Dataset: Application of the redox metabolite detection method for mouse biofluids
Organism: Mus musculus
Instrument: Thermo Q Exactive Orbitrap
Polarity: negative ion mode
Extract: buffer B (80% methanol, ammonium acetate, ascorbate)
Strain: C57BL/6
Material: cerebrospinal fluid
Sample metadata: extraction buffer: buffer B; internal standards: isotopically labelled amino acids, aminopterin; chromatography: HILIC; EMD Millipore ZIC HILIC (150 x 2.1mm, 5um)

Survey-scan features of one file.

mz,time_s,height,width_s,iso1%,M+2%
310.878,423,3.2e4,15,-,-
77.970,423,2.2e4,45,-,-
224.028,423,2.0e4,5,-,-
170.082,423,1.9e4,21,-,-
215.067,423,1.9e4,18,-,-
464.992,423,1.7e4,5,-,-
194.940,424,2.7e4,59,-,-
320.063,424,2.4e4,12,-,-
141.019,424,1.8e4,17,-,-
262.907,426,3.5e4,8,-,-
159.066,426,2.9e4,86,-,-
280.207,426,1.9e4,5,-,-
156.943,427,6.6e4,47,-,-
105.015,427,5.1e4,9,-,-
99.020,427,3.5e4,18,-,-
184.968,427,3.3e4,74,-,-
400.868,427,2.4e4,24,-,-
125.024,427,2.0e4,36,-,-
287.005,427,1.9e4,6,-,-
328.925,427,1.8e4,19,-,-
188.020,427,1.8e4,14,-,-
105.936,429,2.9e4,18,-,-
138.942,429,2.5e4,33,-,-
128.997,429,2.3e4,14,-,-
329.063,429,2.3e4,6,-,-
213.150,429,2.2e4,11,-,-
112.040,429,2.1e4,24,-,-
149.995,429,2.0e4,14,-,-
285.073,430,4.0e4,14,-,-
96.977,430,1.1e5,9,-,-
259.093,430,2.8e4,6,-,-
244.046,430,2.7e4,20,-,-
130.931,430,2.3e4,8,-,-
328.879,430,1.8e4,6,-,-
151.051,430,1.6e4,6,-,-
169.135,430,1.6e4,6,-,-
219.037,432,3.8e4,6,-,-
134.047,432,2.9e4,9,-,-
159.103,432,2.6e4,57,-,-
201.113,432,2.4e4,24,-,-
125.036,432,2.0e4,11,-,-
191.108,432,1.8e4,36,-,-
80.012,432,1.7e4,8,-,-
212.002,433,2.5e4,24,-,-
308.952,433,1.9e4,20,-,-
112.999,433,1.7e4,8,-,-
124.988,435,7.3e4,21,-,-
232.966,435,4.6e4,15,-,-
165.077,435,3.3e4,14,-,-
94.984,435,2.3e4,8,-,-
140.035,435,2.1e4,35,-,-
119.035,435,2.1e4,21,-,-
260.041,435,2.0e4,13,-,-
138.056,435,1.8e4,18,-,-
163.040,435,1.8e4,9,-,-
214.036,435,1.7e4,21,-,-
330.935,435,1.7e4,24,-,-
189.997,436,1.0e5,23,-,-
72.993,436,4.8e4,24,-,-
232.925,436,3.1e4,5,-,-
131.016,436,2.8e4,18,-,-
312.914,436,2.6e4,46,-,-
278.985,436,2.4e4,21,-,-
105.048,436,2.4e4,14,-,-
197.009,436,2.0e4,14,-,-
145.087,436,1.8e4,14,-,-
209.993,436,1.8e4,15,-,-
113.097,436,1.7e4,18,-,-
105.007,436,1.7e4,6,-,-
105.023,438,1.2e5,18,-,-
286.970,438,8.8e4,22,-,-
240.015,438,5.6e4,18,-,-
303.985,438,4.6e4,15,-,-
166.994,438,4.4e4,17,-,-
221.182,438,3.8e4,11,-,-
153.019,438,3.5e4,18,-,-
149.046,438,3.0e4,12,-,-
104.990,438,2.1e4,8,-,-
236.105,438,2.0e4,7,-,-
123.045,438,1.8e4,11,-,-
166.958,438,1.7e4,11,-,-
280.207,438,1.7e4,5,-,-
233.028,439,1.1e5,21,-,-
272.958,439,2.4e4,17,-,-
207.997,439,7.6e4,24,-,-
145.012,439,6.8e4,18,-,-
330.980,439,4.0e4,11,-,-
297.009,439,2.5e4,9,-,-
230.975,439,2.4e4,16,-,-
123.009,439,1.9e4,35,-,-
96.985,441,3.5e4,121,-,-
318.047,441,3.2e4,14,-,-
94.984,441,2.5e4,15,-,-
305.981,441,2.1e4,9,-,-
233.191,441,1.7e4,9,-,-
166.015,441,1.7e4,11,-,-
127.004,442,6.0e4,54,-,-
222.915,442,4.3e4,9,-,-
331.050,442,3.5e4,26,-,-
206.031,442,2.9e4,17,-,-
133.066,442,2.9e4,60,-,-
125.024,442,2.5e4,23,-,-
309.280,442,2.0e4,5,-,-
166.051,442,1.8e4,17,-,-
227.129,442,1.8e4,12,-,-
172.970,442,1.7e4,8,-,-
285.974,443,2.3e4,16,-,-
219.038,444,5.7e4,6,-,-
352.089,444,4.9e4,33,-,-
265.074,444,4.3e4,8,-,-
93.019,444,4.0e4,24,-,-
220.936,444,3.4e4,14,-,-
142.015,444,3.3e4,36,-,-
298.156,444,2.2e4,5,-,-
141.056,444,2.1e4,42,-,-
74.994,444,2.1e4,26,-,-
229.035,444,1.9e4,4,-,-
139.077,444,1.7e4,14,-,-
394.965,445,2.3e4,3,-,-
245.078,445,8.9e4,17,-,-
277.057,445,7.9e4,24,-,-
134.047,445,3.8e4,6,-,-
127.040,445,3.7e4,38,-,-
241.145,445,3.3e4,21,-,-
149.061,445,2.4e4,6,-,-
166.066,445,2.1e4,18,-,-
188.093,445,1.7e4,8,-,-
97.030,445,1.7e4,8,-,-
127.051,445,1.7e4,12,-,-
211.025,445,1.7e4,6,-,-
74.025,445,1.7e4,6,-,-
277.145,447,2.5e4,9,-,-
138.942,447,2.2e4,14,-,-
125.061,447,2.2e4,74,-,-
168.013,447,1.9e4,9,-,-
128.997,447,1.8e4,24,-,-
254.015,447,1.8e4,5,-,-
312.914,447,1.7e4,8,-,-
80.012,447,1.7e4,9,-,-
152.044,447,1.6e4,27,-,-
202.049,448,2.8e4,15,-,-
144.030,448,2.7e4,6,-,-
90.028,448,2.5e4,33,-,-
166.023,448,2.0e4,27,-,-
180.958,448,2.0e4,24,-,-
163.077,448,1.9e4,23,-,-
212.076,450,8.4e4,18,-,-
114.056,450,2.8e4,23,-,-
125.097,450,2.3e4,33,-,-
191.989,450,2.2e4,18,-,-
192.103,450,2.1e4,15,-,-
131.018,450,1.6e4,11,-,-
151.997,451,5.2e4,20,-,-
169.850,451,3.5e4,11,-,-
245.030,451,3.3e4,14,-,-
224.763,451,3.3e4,8,-,-
318.039,451,3.2e4,5,-,-
189.040,451,3.0e4,9,-,-
170.994,451,2.6e4,12,-,-
139.015,451,2.2e4,14,-,-
181.070,451,2.2e4,15,-,-
260.041,451,1.8e4,18,-,-
138.056,451,1.8e4,8,-,-
263.040,451,1.7e4,10,-,-
297.953,452,1.8e4,15,-,-
222.765,453,5.1e4,17,-,-
198.041,453,3.8e4,27,-,-
252.068,453,3.7e4,15,-,-
124.040,453,3.5e4,48,-,-
189.091,453,3.3e4,20,-,-
351.076,453,1.9e4,5,-,-
167.852,453,1.8e4,11,-,-
272.944,454,6.8e4,14,-,-
123.045,454,1.9e4,15,-,-
163.897,454,1.9e4,9,-,-
173.957,454,1.7e4,14,-,-
220.767,454,1.7e4,11,-,-
265.164,454,1.7e4,26,-,-
96.977,456,1.1e5,44,-,-
257.987,456,3.5e4,11,-,-
165.894,456,2.7e4,6,-,-
168.030,456,2.6e4,24,-,-
221.118,456,1.7e4,5,-,-
140.919,457,4.8e4,17,-,-
153.092,457,2.7e4,35,-,-
151.076,457,2.4e4,33,-,-
270.946,459,6.7e4,18,-,-
142.917,459,5.9e4,18,-,-
164.981,459,4.5e4,12,-,-
178.815,459,4.2e4,11,-,-
169.087,459,4.1e4,68,-,-
134.047,459,2.8e4,12,-,-
112.040,459,2.2e4,24,-,-
105.056,459,2.1e4,30,-,-
96.970,460,1.2e5,6,-,-
254.882,460,7.2e4,15,-,-
252.884,460,7.2e4,16,-,-
123.902,460,4.8e4,23,-,-
369.008,460,3.5e4,8,-,-
94.993,460,3.4e4,81,-,-
180.926,460,3.3e4,6,-,-
176.817,460,3.0e4,12,-,-
246.898,460,2.9e4,5,-,-
332.860,460,2.8e4,10,-,-
132.030,460,2.4e4,18,-,-
131.071,460,2.2e4,32,-,-
330.862,460,2.1e4,12,-,-
226.938,460,2.0e4,9,-,-
97.029,460,1.8e4,11,-,-
316.880,460,1.7e4,5,-,-
267.946,462,3.3e4,18,-,-
198.892,462,2.8e4,6,-,-
276.915,462,2.6e4,10,-,-
149.061,462,2.1e4,18,-,-
140.035,462,2.0e4,8,-,-
249.991,462,1.9e4,9,-,-
286.912,463,2.2e4,8,-,-
136.878,463,7.4e4,12,-,-
230.968,463,6.0e4,10,-,-
210.932,463,6.0e4,9,-,-
269.944,463,3.6e4,21,-,-
232.925,463,3.1e4,15,-,-
207.139,463,3.0e4,12,-,-
140.873,463,2.7e4,9,-,-
305.953,463,2.7e4,9,-,-
137.036,463,2.6e4,9,-,-
274.917,463,2.4e4,12,-,-
232.965,463,2.1e4,8,-,-
300.009,463,2.0e4,5,-,-
243.051,463,2.0e4,6,-,-
206.163,463,1.8e4,6,-,-
130.087,463,1.8e4,8,-,-
188.020,463,1.7e4,6,-,-
153.031,463,1.7e4,8,-,-
130.095,463,1.7e4,17,-,-
330.919,465,1.0e5,6,-,-
138.875,465,7.6e4,12,-,-
228.993,465,5.0e4,8,-,-
312.908,465,4.9e4,9,33,35
332.916,465,4.5e4,6,-,-
287.052,465,3.2e4,14,-,-
200.020,465,2.7e4,8,-,-
285.073,465,2.6e4,16,-,-
260.980,465,2.4e4,6,-,-
94.984,465,2.3e4,12,-,-
247.046,465,2.2e4,5,-,-
180.827,465,2.2e4,11,-,-
173.118,465,2.1e4,30,-,-
307.950,465,2.1e4,9,-,-
247.170,465,1.8e4,5,-,-
372.067,465,1.7e4,8,-,-
329.923,466,2.8e4,6,-,-
152.884,466,6.9e4,9,-,-
150.887,466,6.6e4,9,-,-
247.994,466,6.0e4,9,-,-
268.801,466,6.0e4,9,-,-
266.804,466,3.7e4,7,-,-
270.798,466,3.6e4,9,-,-
217.030,466,3.1e4,12,-,-
257.239,466,2.1e4,13,-,-
223.076,466,1.8e4,11,-,-
112.999,466,1.7e4,17,-,-
296.053,468,3.2e4,16,-,-
331.919,468,2.0e4,9,-,-
215.033,468,9.7e4,12,-,-
134.865,468,4.6e4,15,-,-
276.932,468,4.0e4,12,-,-
146.018,468,2.9e4,14,-,-
210.842,468,2.8e4,8,-,-
298.057,468,2.7e4,6,-,-
96.922,468,2.7e4,12,-,-
126.904,468,2.1e4,6,-,-
351.076,468,2.1e4,11,-,-
324.058,468,2.1e4,5,-,-
256.059,468,1.9e4,9,-,-
246.062,468,1.7e4,8,-,-
238.007,469,9.4e4,6,-,-
238.936,469,8.3e4,10,-,-
334.992,469,6.7e4,8,-,-
296.962,469,2.9e4,9,-,-
368.862,469,2.5e4,6,-,-
220.008,469,2.4e4,8,-,-
327.057,469,2.1e4,6,-,-
213.143,469,1.9e4,6,-,-
197.155,469,1.7e4,39,-,-
307.048,471,1.3e5,5,9,-
350.073,471,1.2e5,15,-,-
331.029,471,4.2e4,15,-,-
333.995,471,2.0e4,6,-,-
248.046,471,1.3e5,3,-,-
103.004,471,1.2e5,21,-,-
236.938,471,9.6e4,9,-,-
185.009,471,9.5e4,6,-,-
87.020,471,9.4e4,20,-,-
197.808,471,9.2e4,12,-,-
250.947,471,8.5e4,14,-,-
317.032,471,7.9e4,6,-,-
323.079,471,7.8e4,9,-,-
195.811,471,5.2e4,17,-,-
316.981,471,4.5e4,7,-,-
310.903,471,4.1e4,9,-,-
308.906,471,3.9e4,6,-,-
224.083,471,3.7e4,9,-,-
169.014,471,3.6e4,12,-,-
136.863,471,3.3e4,11,-,-
193.992,471,2.7e4,6,-,-
306.052,471,2.4e4,11,-,-
468.922,471,2.2e4,4,-,-
316.036,471,2.2e4,8,-,-
366.865,471,2.1e4,8,-,-
244.930,471,2.0e4,6,-,-
318.046,471,1.9e4,5,-,-
322.083,471,1.8e4,5,-,-
252.944,472,6.9e4,11,-,-
303.058,472,4.9e4,12,-,-
230.031,472,4.6e4,15,-,-
246.057,472,4.1e4,10,-,-
221.182,472,3.8e4,6,-,-
74.962,472,3.1e4,14,-,-
262.153,472,2.3e4,5,-,-
245.040,472,2.0e4,6,-,-
410.964,474,5.0e4,12,-,-
220.147,474,4.9e4,6,-,-
386.050,474,2.9e4,8,-,-
232.046,474,2.9e4,15,-,-
366.982,474,2.4e4,4,-,-
568.984,474,2.0e4,7,-,-
240.003,474,1.9e4,5,-,-
161.026,475,6.2e4,16,-,-
321.044,475,4.9e4,12,-,-
190.987,475,4.5e4,6,-,-
260.041,475,4.0e4,6,-,-
278.088,475,3.1e4,4,-,-
234.158,475,3.0e4,9,-,-
346.988,475,2.6e4,6,-,-
611.061,475,2.0e4,4,-,-
459.054,477,8.2e4,18,-,-
211.001,477,8.1e4,16,-,-
610.093,477,3.9e4,12,-,-
331.010,477,3.2e4,4,-,-
446.054,477,3.1e4,4,-,-
309.063,477,2.9e4,4,-,-
231.014,477,2.8e4,4,-,-
91.773,477,2.7e4,6,-,-
266.151,477,2.4e4,9,-,-
297.244,477,2.1e4,9,-,-
503.010,477,2.0e4,10,-,-
486.110,478,3.6e4,6,-,-
348.057,478,3.4e4,6,-,-
280.236,478,3.2e4,4,-,-
352.012,478,2.9e4,6,-,-
325.040,478,2.7e4,3,-,-
279.073,480,7.1e4,4,-,-
467.042,480,5.7e4,14,-,-
278.072,480,4.1e4,7,-,-
235.121,480,4.0e4,4,-,-
511.024,480,3.6e4,24,-,-
344.991,480,3.5e4,10,-,-
510.030,480,3.2e4,6,-,-
299.044,480,3.2e4,6,-,-
329.014,480,2.7e4,4,-,-
445.051,481,1.2e5,18,-,-
138.038,481,1.1e5,19,-,-
603.071,481,9.3e4,17,12,-
437.072,481,7.0e4,12,-,-
315.020,481,4.2e4,4,-,-
453.044,481,3.8e4,4,-,-
346.118,481,3.7e4,14,-,-
386.050,481,3.5e4,4,-,-
459.327,481,3.4e4,4,-,-
310.026,481,3.2e4,4,-,-
242.221,481,3.1e4,3,-,-
318.047,481,2.6e4,3,-,-
430.076,481,2.6e4,12,-,-
295.013,483,1.2e5,11,-,-
246.057,483,4.6e4,4,-,-
392.003,483,3.1e4,4,-,-
471.043,483,3.0e4,4,-,-
661.031,483,2.9e4,4,-,-
223.134,483,2.6e4,6,-,-
429.074,484,9.7e4,15,-,-
190.987,484,7.0e4,20,-,-
617.076,484,5.9e4,10,-,-
227.071,484,4.6e4,14,-,-
423.076,484,3.9e4,6,-,-
76.012,484,3.6e4,7,-,-
277.144,484,3.3e4,7,-,-
267.233,486,6.4e4,5,-,-
301.035,486,5.4e4,19,-,-
410.964,486,5.2e4,4,-,-
83.014,486,4.2e4,29,-,-
625.063,486,4.1e4,7,-,-
305.212,486,3.6e4,4,-,-
458.059,486,3.3e4,4,-,-
525.001,486,3.1e4,4,-,-
318.047,486,3.1e4,6,-,-
242.221,486,2.9e4,3,-,-
309.174,486,2.9e4,4,-,-
357.030,486,2.9e4,4,-,-
129.056,487,1.1e5,440,-,-
